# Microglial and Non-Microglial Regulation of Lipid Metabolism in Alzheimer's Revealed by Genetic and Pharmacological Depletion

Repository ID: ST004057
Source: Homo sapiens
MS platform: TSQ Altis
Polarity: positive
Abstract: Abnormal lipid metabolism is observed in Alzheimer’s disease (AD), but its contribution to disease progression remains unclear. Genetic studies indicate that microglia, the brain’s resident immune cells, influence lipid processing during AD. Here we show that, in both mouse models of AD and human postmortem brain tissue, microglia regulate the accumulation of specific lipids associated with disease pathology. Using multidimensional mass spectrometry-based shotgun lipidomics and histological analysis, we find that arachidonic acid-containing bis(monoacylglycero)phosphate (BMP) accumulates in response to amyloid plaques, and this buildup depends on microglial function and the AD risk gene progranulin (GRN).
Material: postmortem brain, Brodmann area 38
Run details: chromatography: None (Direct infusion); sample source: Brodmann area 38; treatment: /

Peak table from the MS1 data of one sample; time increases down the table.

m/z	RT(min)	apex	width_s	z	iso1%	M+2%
493.7	0.07	7.9e4	11	-	-	-
639.4	0.10	1.3e5	7	-	-	-
594.7	0.10	9.3e4	5	-	-	-
618.6	0.11	2.6e5	8	-	-	-
709.7	0.11	9.3e4	5	-	-	-
742.5	0.11	9.1e4	9	-	-	-
549.8	0.11	8.9e4	5	-	-	-
684.6	0.11	6.0e4	7	-	-	-
615.4	0.12	8.3e4	4	-	-	-
596.6	0.12	7.5e4	8	-	-	-
745.7	0.12	5.3e4	6	-	-	-
504.8	0.14	2.8e5	7	1	43	-
486.3	0.14	8.0e4	11	-	-	-
558.0	0.15	7.0e4	11	-	-	-
846.6	0.15	5.8e4	7	-	-	-
542.2	0.16	2.9e5	6	-	-	-
619.4	0.16	2.2e5	7	-	-	-
716.6	0.16	1.2e5	6	-	-	-
646.7	0.16	7.1e4	8	-	-	-
610.0	0.16	5.1e4	8	-	-	-
513.2	0.17	1.7e5	3	-	-	-
680.1	0.17	1.3e5	4	-	-	-
844.2	0.17	7.5e4	5	-	-	-
719.8	0.17	7.0e4	6	-	-	-
747.9	0.17	6.1e4	8	-	-	-
522.9	0.17	5.3e4	6	-	-	-
591.7	0.19	3.2e5	7	-	-	-
500.4	0.19	6.5e4	4	-	-	-
740.4	0.20	6.8e4	7	-	-	-
527.6	0.20	6.0e4	8	-	-	-
747.0	0.20	5.9e4	4	-	-	-
777.0	0.20	5.2e4	7	-	-	-
550.7	0.20	5.0e4	7	-	-	-
830.2	0.21	7.5e4	4	-	-	-
821.2	0.21	6.0e4	5	-	-	-
604.9	0.22	2.4e5	6	-	-	-
656.8	0.22	1.1e5	6	-	-	-
522.0	0.22	6.8e4	3	-	-	-
669.9	0.23	1.3e5	13	-	-	-
631.0	0.23	8.2e4	5	-	-	-
484.1	0.23	7.5e4	5	-	-	-
801.1	0.23	5.9e4	5	-	-	-
498.2	0.25	1.1e5	7	-	-	-
652.6	0.27	1.3e5	4	-	-	-
